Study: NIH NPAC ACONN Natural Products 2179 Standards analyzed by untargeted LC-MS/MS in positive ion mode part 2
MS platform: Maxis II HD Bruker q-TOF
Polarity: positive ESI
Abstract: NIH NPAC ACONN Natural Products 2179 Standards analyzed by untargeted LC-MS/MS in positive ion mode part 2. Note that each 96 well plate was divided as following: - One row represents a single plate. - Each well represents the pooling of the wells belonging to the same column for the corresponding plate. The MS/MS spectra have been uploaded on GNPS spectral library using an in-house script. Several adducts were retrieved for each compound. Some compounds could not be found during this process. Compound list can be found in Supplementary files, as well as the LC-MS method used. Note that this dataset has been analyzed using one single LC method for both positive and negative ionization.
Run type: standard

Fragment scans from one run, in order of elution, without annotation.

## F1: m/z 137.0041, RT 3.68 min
peakList <- data.frame(mz = c(77.970, 77.987, 86.003, 86.993, 90.001, 95.009, 95.999, 97.002, 104.014, 113.875),
  i = c(10, 15, 38, 100, 11, 99, 59, 14, 53, 7))

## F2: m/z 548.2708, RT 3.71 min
peakList <- data.frame(mz = c(145.020, 145.066, 146.070, 163.029, 177.045, 181.038, 195.056, 307.087, 321.102, 372.173),
  i = c(9, 100, 8, 8, 10, 17, 22, 14, 7, 21))

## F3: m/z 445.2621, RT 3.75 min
peakList <- data.frame(mz = c(105.069, 186.194, 339.193, 357.203, 358.206, 375.209, 383.254, 385.241, 427.256, 445.257),
  i = c(2, 1, 2, 18, 3, 2, 2, 2, 2, 100))

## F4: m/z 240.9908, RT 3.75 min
peakList <- data.frame(mz = c(84.958, 102.969, 138.985, 147.022, 152.994, 162.948, 162.973, 180.986, 187.004, 200.013),
  i = c(100, 37, 9, 9, 18, 10, 10, 44, 8, 9))

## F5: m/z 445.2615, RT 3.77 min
peakList <- data.frame(mz = c(95.086, 183.118, 185.132, 339.195, 343.186, 357.205, 358.209, 375.211, 383.255, 445.258),
  i = c(3, 4, 4, 5, 3, 40, 7, 3, 2, 100))

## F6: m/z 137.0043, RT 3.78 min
peakList <- data.frame(mz = c(77.003, 77.987, 78.988, 86.002, 86.993, 87.991, 95.009, 95.998, 104.016, 108.014),
  i = c(7, 56, 7, 10, 85, 11, 100, 82, 35, 7))

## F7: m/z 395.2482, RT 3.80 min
peakList <- data.frame(mz = c(119.087, 161.132, 199.149, 221.154, 257.189, 263.165, 271.206, 299.202, 300.203, 317.211),
  i = c(17, 24, 16, 51, 20, 37, 18, 100, 21, 70))

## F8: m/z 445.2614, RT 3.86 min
peakList <- data.frame(mz = c(133.068, 133.103, 185.135, 341.208, 342.213, 357.199, 383.260, 401.264, 427.252, 445.258),
  i = c(2, 3, 4, 30, 3, 4, 2, 5, 4, 100))

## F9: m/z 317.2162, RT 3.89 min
peakList <- data.frame(mz = c(119.086, 145.102, 157.100, 169.104, 171.120, 183.121, 199.149, 217.160, 229.128, 239.181),
  i = c(100, 33, 31, 54, 32, 30, 42, 33, 31, 53))

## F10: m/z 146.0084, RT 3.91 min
peakList <- data.frame(mz = c(86.003, 86.989, 87.982, 90.949, 91.026, 95.011, 96.000, 104.015, 116.009, 136.963),
  i = c(72, 43, 23, 22, 22, 34, 100, 58, 37, 25))

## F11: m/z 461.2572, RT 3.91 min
peakList <- data.frame(mz = c(125.019, 233.077, 243.135, 320.127, 355.189, 357.203, 358.210, 383.219, 443.236, 461.255),
  i = c(13, 15, 15, 12, 12, 63, 18, 11, 13, 100))

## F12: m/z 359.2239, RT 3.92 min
peakList <- data.frame(mz = c(109.101, 121.108, 133.073, 159.122, 161.099, 196.118, 341.212, 344.093, 347.154, 359.220),
  i = c(10, 8, 11, 10, 9, 10, 21, 16, 8, 100))

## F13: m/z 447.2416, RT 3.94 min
peakList <- data.frame(mz = c(132.016, 139.038, 246.088, 247.094, 306.109, 370.210, 371.222, 401.241, 430.234, 447.237),
  i = c(7, 10, 17, 30, 12, 8, 69, 12, 22, 100))

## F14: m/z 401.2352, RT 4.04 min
peakList <- data.frame(mz = c(95.088, 105.072, 145.065, 159.117, 339.230, 341.210, 342.215, 357.241, 383.221, 401.232),
  i = c(2, 2, 7, 2, 4, 32, 4, 2, 3, 100))

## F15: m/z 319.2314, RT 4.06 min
peakList <- data.frame(mz = c(107.084, 109.101, 119.087, 143.084, 145.101, 159.116, 163.148, 201.165, 205.161, 319.228),
  i = c(17, 17, 16, 21, 31, 21, 16, 24, 25, 100))

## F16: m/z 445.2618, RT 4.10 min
peakList <- data.frame(mz = c(93.071, 293.189, 353.212, 354.217, 367.226, 371.222, 385.234, 413.231, 414.235, 427.243),
  i = c(5, 9, 45, 6, 7, 5, 5, 100, 23, 9))

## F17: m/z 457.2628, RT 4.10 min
peakList <- data.frame(mz = c(93.069, 109.102, 145.102, 171.118, 201.165, 319.226, 341.212, 394.347, 413.270, 457.257),
  i = c(2, 2, 3, 2, 12, 3, 2, 2, 4, 100))

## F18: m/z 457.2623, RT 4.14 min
peakList <- data.frame(mz = c(109.100, 159.119, 186.140, 201.167, 215.146, 319.229, 341.208, 355.187, 369.199, 457.257),
  i = c(7, 9, 7, 25, 12, 25, 10, 15, 12, 100))

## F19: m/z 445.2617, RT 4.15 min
peakList <- data.frame(mz = c(313.211, 357.207, 401.268, 402.269, 445.258),
  i = c(1, 1, 17, 3, 100))

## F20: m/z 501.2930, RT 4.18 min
peakList <- data.frame(mz = c(145.107, 159.116, 171.117, 221.153, 257.190, 299.198, 317.212, 318.220, 423.273, 441.260),
  i = c(24, 33, 24, 39, 28, 43, 100, 23, 26, 52))

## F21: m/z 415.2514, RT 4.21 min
peakList <- data.frame(mz = c(123.081, 135.117, 141.131, 145.103, 202.140, 249.096, 297.191, 341.212, 353.247, 415.247),
  i = c(4, 4, 3, 4, 4, 3, 6, 30, 3, 100))

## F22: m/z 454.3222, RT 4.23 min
peakList <- data.frame(mz = c(121.101, 145.086, 169.102, 171.117, 187.150, 199.152, 227.179, 239.182, 313.214, 331.230),
  i = c(23, 40, 39, 26, 100, 23, 40, 82, 29, 58))

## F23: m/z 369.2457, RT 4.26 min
peakList <- data.frame(mz = c(79.050, 93.069, 95.083, 107.085, 133.101, 135.113, 309.219, 310.222, 327.230, 369.242),
  i = c(4, 4, 3, 4, 4, 3, 77, 12, 14, 100))

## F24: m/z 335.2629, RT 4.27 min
peakList <- data.frame(mz = c(81.069, 106.072, 107.087, 115.059, 117.068, 119.087, 145.066, 145.097, 243.176, 303.230),
  i = c(11, 10, 18, 9, 11, 15, 100, 12, 8, 19))

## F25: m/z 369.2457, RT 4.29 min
peakList <- data.frame(mz = c(81.070, 95.087, 105.070, 145.102, 189.164, 190.013, 203.178, 309.220, 327.231, 369.242),
  i = c(5, 5, 7, 7, 5, 5, 7, 80, 20, 100))

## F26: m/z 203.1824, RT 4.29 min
peakList <- data.frame(mz = c(79.053, 91.056, 105.071, 117.069, 119.088, 120.093, 143.088, 145.102, 147.118, 161.139),
  i = c(27, 26, 35, 49, 100, 29, 36, 24, 26, 37))

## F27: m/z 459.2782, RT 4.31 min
peakList <- data.frame(mz = c(105.070, 313.213, 355.229, 371.218, 415.284, 416.288, 459.275),
  i = c(1, 2, 1, 1, 17, 3, 100))

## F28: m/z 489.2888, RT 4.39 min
peakList <- data.frame(mz = c(246.087, 247.095, 257.152, 348.155, 358.211, 371.220, 372.222, 471.273, 472.280, 489.284),
  i = c(13, 62, 9, 14, 7, 100, 16, 15, 15, 93))

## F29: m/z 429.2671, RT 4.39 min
peakList <- data.frame(mz = c(79.021, 107.091, 109.101, 341.206, 342.217, 367.259, 368.262, 385.277, 411.250, 429.263),
  i = c(2, 2, 3, 16, 4, 3, 2, 2, 2, 100))

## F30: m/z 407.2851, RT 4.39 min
peakList <- data.frame(mz = c(145.099, 159.118, 172.127, 173.135, 185.131, 187.112, 187.152, 201.164, 301.221, 319.227),
  i = c(31, 14, 9, 12, 10, 10, 14, 100, 18, 29))

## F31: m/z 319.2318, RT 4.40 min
peakList <- data.frame(mz = c(95.049, 121.100, 123.118, 133.100, 135.080, 159.116, 171.122, 177.160, 187.150, 319.229),
  i = c(43, 55, 32, 58, 35, 46, 34, 32, 32, 100))

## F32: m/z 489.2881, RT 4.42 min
peakList <- data.frame(mz = c(81.068, 143.073, 163.148, 246.084, 247.092, 257.162, 358.213, 371.223, 372.219, 489.282),
  i = c(16, 16, 20, 31, 45, 23, 16, 75, 21, 100))

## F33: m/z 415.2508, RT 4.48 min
peakList <- data.frame(mz = c(95.086, 145.102, 159.120, 171.117, 201.165, 355.225, 356.230, 415.247),
  i = c(3, 5, 3, 3, 8, 65, 10, 100))

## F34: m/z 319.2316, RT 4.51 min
peakList <- data.frame(mz = c(81.068, 93.070, 107.087, 121.101, 145.104, 157.102, 201.164, 205.161, 301.216, 319.229),
  i = c(23, 17, 23, 24, 16, 18, 21, 21, 17, 100))

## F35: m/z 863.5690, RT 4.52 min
peakList <- data.frame(mz = c(341.207, 443.280, 444.282, 459.270),
  i = c(14, 100, 27, 4))

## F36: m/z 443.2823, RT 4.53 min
peakList <- data.frame(mz = c(154.952, 161.129, 173.133, 214.131, 259.209, 337.206, 341.209, 342.207, 399.308, 443.280),
  i = c(2, 2, 2, 2, 2, 2, 23, 3, 2, 100))

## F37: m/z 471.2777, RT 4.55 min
peakList <- data.frame(mz = c(108.084, 131.089, 159.119, 201.163, 254.128, 319.230, 355.181, 355.225, 356.230, 471.272),
  i = c(5, 8, 6, 11, 4, 5, 5, 37, 10, 100))

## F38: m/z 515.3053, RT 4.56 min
peakList <- data.frame(mz = c(199.149, 353.212, 354.217, 413.230, 455.278, 456.281, 515.300),
  i = c(2, 5, 2, 2, 38, 9, 100))

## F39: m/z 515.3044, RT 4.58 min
peakList <- data.frame(mz = c(145.100, 239.188, 353.208, 455.278, 456.279, 515.301),
  i = c(2, 2, 11, 55, 13, 100))

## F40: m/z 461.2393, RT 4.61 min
peakList <- data.frame(mz = c(119.087, 157.100, 187.151, 341.209, 342.209, 401.219, 402.214, 461.235),
  i = c(2, 2, 2, 32, 6, 43, 6, 100))

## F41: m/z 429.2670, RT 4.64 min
peakList <- data.frame(mz = c(145.102, 159.115, 201.164, 355.226, 356.230, 429.263),
  i = c(3, 2, 5, 50, 10, 100))

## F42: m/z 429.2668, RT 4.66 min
peakList <- data.frame(mz = c(95.089, 133.106, 145.105, 146.105, 185.142, 327.227, 341.209, 355.224, 356.214, 429.266),
  i = c(8, 7, 6, 6, 5, 9, 6, 54, 5, 100))

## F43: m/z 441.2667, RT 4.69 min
peakList <- data.frame(mz = c(171.117, 185.135, 339.194, 340.194, 441.263),
  i = c(2, 5, 35, 5, 100))

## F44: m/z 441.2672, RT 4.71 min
peakList <- data.frame(mz = c(93.074, 95.048, 119.087, 131.089, 147.116, 185.133, 339.193, 340.198, 441.262),
  i = c(2, 3, 4, 2, 2, 4, 41, 10, 100))

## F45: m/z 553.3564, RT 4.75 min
peakList <- data.frame(mz = c(223.064, 225.044, 285.009, 299.062, 341.210, 355.074, 371.104, 401.232, 402.233, 553.352),
  i = c(9, 32, 11, 23, 25, 19, 6, 100, 24, 61))

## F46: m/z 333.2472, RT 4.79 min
peakList <- data.frame(mz = c(93.070, 105.069, 107.086, 119.084, 143.087, 159.117, 171.115, 201.164, 223.133, 333.244),
  i = c(28, 27, 31, 25, 27, 28, 26, 71, 28, 100))

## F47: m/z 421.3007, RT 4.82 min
peakList <- data.frame(mz = c(111.078, 145.101, 159.116, 170.960, 201.164, 226.168, 241.195, 259.206, 313.824, 333.245),
  i = c(12, 25, 10, 9, 100, 9, 13, 9, 9, 24))

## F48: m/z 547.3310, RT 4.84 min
peakList <- data.frame(mz = c(163.152, 201.171, 247.096, 301.214, 334.142, 344.198, 370.218, 371.217, 372.226, 458.265),
  i = c(8, 12, 35, 11, 19, 8, 9, 100, 26, 14))

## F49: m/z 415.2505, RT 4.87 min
peakList <- data.frame(mz = c(116.053, 119.087, 130.051, 145.104, 159.118, 172.114, 201.163, 355.224, 356.227, 415.246),
  i = c(4, 22, 5, 6, 5, 5, 5, 47, 13, 100))

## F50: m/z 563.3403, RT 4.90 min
peakList <- data.frame(mz = c(105.069, 119.087, 145.067, 149.126, 266.896, 271.242, 317.213, 355.244, 461.264, 563.347),
  i = c(15, 26, 24, 17, 19, 19, 22, 18, 27, 100))

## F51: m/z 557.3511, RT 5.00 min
peakList <- data.frame(mz = c(81.069, 83.086, 105.066, 170.109, 263.181, 353.204, 455.279, 456.285, 477.271, 557.348),
  i = c(4, 5, 4, 4, 4, 16, 51, 5, 4, 100))

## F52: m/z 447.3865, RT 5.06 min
peakList <- data.frame(mz = c(95.085, 115.077, 151.043, 152.012, 167.057, 205.123, 257.186, 281.189, 352.137, 447.384),
  i = c(10, 10, 9, 12, 11, 10, 12, 12, 10, 100))

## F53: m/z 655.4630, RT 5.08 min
peakList <- data.frame(mz = c(107.088, 159.113, 163.146, 177.094, 201.165, 202.169, 241.194, 301.217, 319.229, 320.235),
  i = c(8, 9, 8, 9, 100, 18, 9, 7, 58, 16))

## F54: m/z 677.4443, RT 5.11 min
peakList <- data.frame(mz = c(341.209, 359.219, 360.229, 401.231, 429.269, 443.278, 444.283, 459.276, 659.439, 677.443),
  i = c(9, 26, 6, 4, 3, 21, 4, 5, 7, 100))

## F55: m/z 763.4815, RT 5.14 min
peakList <- data.frame(mz = c(295.205, 339.195, 341.210, 383.258, 427.249, 428.250, 429.265, 445.257, 446.264, 763.479),
  i = c(4, 3, 3, 2, 11, 3, 8, 49, 10, 100))

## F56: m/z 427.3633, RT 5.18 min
peakList <- data.frame(mz = c(93.069, 105.070, 145.103, 159.127, 161.097, 171.119, 173.131, 301.248, 409.352, 427.359),
  i = c(16, 11, 11, 14, 100, 17, 18, 23, 16, 52))

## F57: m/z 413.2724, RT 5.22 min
peakList <- data.frame(mz = c(80.949, 95.087, 119.085, 199.145, 229.193, 297.294, 301.140, 302.200, 395.406, 413.269),
  i = c(6, 9, 25, 6, 6, 7, 30, 6, 7, 100))

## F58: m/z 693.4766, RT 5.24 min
peakList <- data.frame(mz = c(617.462, 661.447, 662.453, 663.467, 693.471),
  i = c(7, 100, 27, 4, 13))

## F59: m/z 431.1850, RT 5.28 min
peakList <- data.frame(mz = c(203.019, 401.140, 415.147, 416.158, 417.161, 431.182),
  i = c(2, 5, 34, 10, 4, 100))

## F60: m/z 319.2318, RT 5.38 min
peakList <- data.frame(mz = c(95.087, 105.069, 107.083, 109.100, 121.064, 133.098, 145.102, 191.108, 201.165, 319.230),
  i = c(35, 25, 26, 30, 32, 17, 34, 16, 19, 100))

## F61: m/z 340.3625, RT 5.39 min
peakList <- data.frame(mz = c(74.098, 88.074, 95.086, 102.089, 144.142, 158.154, 232.918, 254.284, 284.296, 340.358),
  i = c(2, 4, 2, 2, 2, 3, 2, 2, 12, 100))

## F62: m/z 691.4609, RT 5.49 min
peakList <- data.frame(mz = c(201.165, 297.219, 341.210, 355.224, 356.229, 359.219, 360.222, 691.458),
  i = c(1, 2, 3, 26, 5, 24, 5, 100))

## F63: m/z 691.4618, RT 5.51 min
peakList <- data.frame(mz = c(201.169, 297.222, 341.208, 355.224, 356.231, 357.230, 359.220, 360.225, 401.236, 691.458),
  i = c(3, 3, 6, 26, 7, 2, 24, 7, 2, 100))

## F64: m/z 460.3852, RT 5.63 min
peakList <- data.frame(mz = c(119.081, 145.062, 147.046, 175.075, 282.316, 283.322, 298.312, 299.313, 443.375, 460.379),
  i = c(6, 10, 13, 5, 100, 14, 58, 6, 6, 65))

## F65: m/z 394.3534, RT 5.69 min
peakList <- data.frame(mz = c(109.075, 116.972, 118.078, 134.096, 135.100, 181.050, 209.094, 302.256, 322.253, 323.260),
  i = c(7, 8, 8, 100, 8, 6, 6, 10, 17, 12))

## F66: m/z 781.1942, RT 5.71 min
peakList <- data.frame(mz = c(80.947, 107.968, 149.055, 162.996, 223.066, 301.065, 336.083, 463.194, 587.562, 781.192),
  i = c(5, 5, 5, 7, 6, 5, 4, 5, 6, 100))

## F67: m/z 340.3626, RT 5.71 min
peakList <- data.frame(mz = c(85.092, 88.075, 95.087, 102.093, 199.187, 204.958, 254.036, 256.270, 284.259, 340.360),
  i = c(4, 6, 4, 14, 2, 3, 4, 3, 3, 100))

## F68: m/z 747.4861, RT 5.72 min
peakList <- data.frame(mz = c(341.210, 342.214, 367.266, 429.263, 430.268, 659.434, 703.494, 747.485),
  i = c(24, 5, 3, 30, 6, 3, 2, 100))

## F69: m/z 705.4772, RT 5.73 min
peakList <- data.frame(mz = c(187.150, 327.234, 341.210, 342.214, 401.230, 402.233, 645.448, 705.478),
  i = c(2, 6, 17, 4, 49, 8, 6, 100))

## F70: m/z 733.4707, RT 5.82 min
peakList <- data.frame(mz = c(339.229, 341.209, 342.213, 355.225, 356.229, 401.231, 402.237, 673.447, 674.456, 733.468),
  i = c(1, 11, 2, 18, 3, 11, 2, 3, 2, 100))

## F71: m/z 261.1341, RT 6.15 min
peakList <- data.frame(mz = c(124.933, 128.062, 152.984, 154.950, 156.963, 170.994, 212.025, 212.896, 220.175, 261.131),
  i = c(4, 7, 5, 13, 13, 7, 7, 5, 8, 100))

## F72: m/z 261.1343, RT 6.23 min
peakList <- data.frame(mz = c(107.052, 115.963, 123.068, 128.069, 152.987, 164.945, 170.997, 194.014, 228.902, 261.131),
  i = c(9, 7, 6, 6, 8, 7, 12, 8, 7, 100))

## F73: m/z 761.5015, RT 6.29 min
peakList <- data.frame(mz = c(341.209, 342.211, 355.225, 356.227, 367.262, 429.262, 430.265, 673.438, 674.447, 761.500),
  i = c(16, 3, 24, 5, 3, 19, 5, 5, 3, 100))

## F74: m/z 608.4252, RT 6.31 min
peakList <- data.frame(mz = c(158.967, 170.971, 175.100, 184.896, 229.071, 288.973, 345.139, 438.219, 549.482, 608.424),
  i = c(1, 1, 1, 1, 1, 1, 1, 1, 1, 100))

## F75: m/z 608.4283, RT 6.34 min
peakList <- data.frame(mz = c(80.942, 90.978, 153.089, 169.044, 185.897, 229.010, 315.185, 431.964, 592.554, 608.423),
  i = c(4, 3, 2, 2, 2, 3, 3, 3, 2, 100))

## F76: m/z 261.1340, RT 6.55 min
peakList <- data.frame(mz = c(79.021, 91.057, 110.084, 115.961, 144.079, 147.082, 189.008, 204.113, 228.896, 261.132),
  i = c(3, 4, 4, 3, 3, 5, 11, 3, 7, 100))

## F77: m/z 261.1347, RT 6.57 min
peakList <- data.frame(mz = c(109.053, 121.074, 146.073, 151.981, 170.999, 173.921, 190.009, 190.986, 194.013, 210.887),
  i = c(32, 30, 35, 24, 100, 24, 35, 25, 41, 64))

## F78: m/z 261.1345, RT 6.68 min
peakList <- data.frame(mz = c(116.972, 119.053, 145.064, 149.063, 150.068, 161.094, 170.997, 180.994, 220.175, 261.131),
  i = c(8, 10, 11, 6, 6, 10, 6, 11, 6, 100))

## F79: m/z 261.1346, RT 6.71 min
peakList <- data.frame(mz = c(107.052, 115.963, 133.071, 142.076, 145.087, 148.098, 170.988, 210.882, 215.125, 261.132),
  i = c(5, 7, 10, 5, 7, 6, 12, 6, 5, 100))

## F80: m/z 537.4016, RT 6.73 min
peakList <- data.frame(mz = c(80.948, 128.916, 197.069, 254.241, 282.277, 283.283, 299.308, 326.846, 371.160, 537.399),
  i = c(5, 3, 4, 3, 14, 6, 3, 5, 4, 100))

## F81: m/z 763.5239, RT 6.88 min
peakList <- data.frame(mz = c(101.071, 102.074, 102.128, 685.440, 686.441),
  i = c(100, 5, 27, 21, 9))

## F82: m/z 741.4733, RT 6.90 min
peakList <- data.frame(mz = c(327.077, 383.141, 439.205, 495.268, 496.269, 551.331, 552.338, 607.397, 663.457, 664.464),
  i = c(18, 29, 52, 86, 19, 42, 16, 55, 100, 22))

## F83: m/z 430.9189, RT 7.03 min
peakList <- data.frame(mz = c(90.977, 92.948, 119.062, 158.964, 226.951, 236.930, 251.093, 288.972, 303.250, 343.142),
  i = c(100, 6, 6, 88, 74, 6, 7, 5, 5, 6))

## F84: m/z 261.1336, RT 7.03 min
peakList <- data.frame(mz = c(128.066, 133.065, 133.102, 151.072, 156.961, 170.964, 170.997, 189.003, 190.990, 261.132),
  i = c(5, 5, 9, 5, 6, 5, 21, 6, 5, 100))

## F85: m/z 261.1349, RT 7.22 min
peakList <- data.frame(mz = c(91.053, 92.948, 93.064, 116.974, 132.916, 133.049, 142.933, 180.997, 228.896, 261.132),
  i = c(6, 7, 4, 4, 4, 6, 5, 4, 5, 100))

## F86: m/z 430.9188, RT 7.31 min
peakList <- data.frame(mz = c(90.977, 131.160, 135.001, 158.966, 226.952, 294.940, 362.200, 364.024, 364.250, 371.176),
  i = c(100, 4, 5, 74, 75, 6, 8, 5, 4, 4))

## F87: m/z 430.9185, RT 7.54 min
peakList <- data.frame(mz = c(90.976, 119.091, 158.918, 158.965, 226.952, 294.944, 295.091, 304.916, 372.180, 385.238),
  i = c(84, 4, 5, 100, 85, 5, 6, 4, 5, 7))

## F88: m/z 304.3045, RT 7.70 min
peakList <- data.frame(mz = c(91.053, 212.238, 304.300),
  i = c(79, 20, 100))

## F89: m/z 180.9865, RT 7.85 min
peakList <- data.frame(mz = c(84.959, 90.948, 98.899, 102.916, 113.963, 120.926, 135.956, 152.952, 153.963, 154.967),
  i = c(35, 55, 36, 40, 36, 73, 43, 100, 49, 61))

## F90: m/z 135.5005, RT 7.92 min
peakList <- data.frame(mz = c(72.936, 77.989, 86.004, 86.992, 90.947, 95.011, 96.000, 99.006, 104.014, 116.911),
  i = c(15, 10, 14, 26, 50, 100, 56, 14, 29, 14))

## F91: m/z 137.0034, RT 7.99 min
peakList <- data.frame(mz = c(77.987, 86.003, 86.993, 87.995, 95.009, 95.999, 97.004, 104.015, 105.004, 116.006),
  i = c(22, 19, 83, 9, 100, 69, 8, 46, 6, 19))

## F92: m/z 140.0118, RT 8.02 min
peakList <- data.frame(mz = c(80.990, 87.997, 96.008, 97.008, 99.004, 115.019, 119.015, 124.967, 125.006, 125.966),
  i = c(26, 23, 18, 85, 100, 16, 41, 61, 23, 23))

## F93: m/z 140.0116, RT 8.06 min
peakList <- data.frame(mz = c(78.996, 79.021, 97.007, 99.003, 101.001, 110.009, 124.966, 126.984, 127.003, 127.960),
  i = c(32, 19, 100, 75, 13, 17, 29, 9, 13, 9))

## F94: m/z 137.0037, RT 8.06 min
peakList <- data.frame(mz = c(77.987, 86.003, 86.992, 90.947, 95.010, 95.998, 97.008, 104.014, 105.015, 116.006),
  i = c(16, 21, 93, 5, 100, 100, 5, 44, 5, 12))

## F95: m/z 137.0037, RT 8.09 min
peakList <- data.frame(mz = c(76.999, 77.988, 86.004, 86.992, 95.009, 95.998, 104.015, 105.004, 116.006, 125.013),
  i = c(9, 28, 33, 56, 100, 80, 50, 11, 7, 12))

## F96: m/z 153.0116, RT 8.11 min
peakList <- data.frame(mz = c(72.938, 78.996, 79.021, 90.948, 97.007, 108.959, 110.022, 123.009, 140.980, 141.017),
  i = c(15, 36, 14, 34, 100, 18, 18, 18, 22, 21))

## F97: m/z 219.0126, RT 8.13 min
peakList <- data.frame(mz = c(99.004, 125.972, 134.958, 140.998, 143.932, 143.984, 152.966, 158.954, 159.007, 219.010),
  i = c(5, 9, 16, 15, 11, 39, 6, 11, 100, 8))

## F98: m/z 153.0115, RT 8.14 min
peakList <- data.frame(mz = c(72.937, 78.996, 79.022, 90.947, 97.008, 101.014, 108.991, 110.020, 123.007, 141.016),
  i = c(22, 25, 17, 26, 100, 31, 17, 19, 36, 38))

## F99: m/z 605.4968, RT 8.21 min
peakList <- data.frame(mz = c(137.927, 152.948, 155.935, 170.957, 321.939, 536.490, 545.491, 545.990, 565.966, 575.498),
  i = c(9, 36, 29, 100, 9, 15, 66, 14, 13, 19))

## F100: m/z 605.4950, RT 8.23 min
peakList <- data.frame(mz = c(137.924, 152.948, 155.934, 170.958, 188.967, 536.483, 545.492, 545.994, 546.496, 575.493),
  i = c(13, 47, 23, 100, 16, 14, 73, 17, 10, 17))
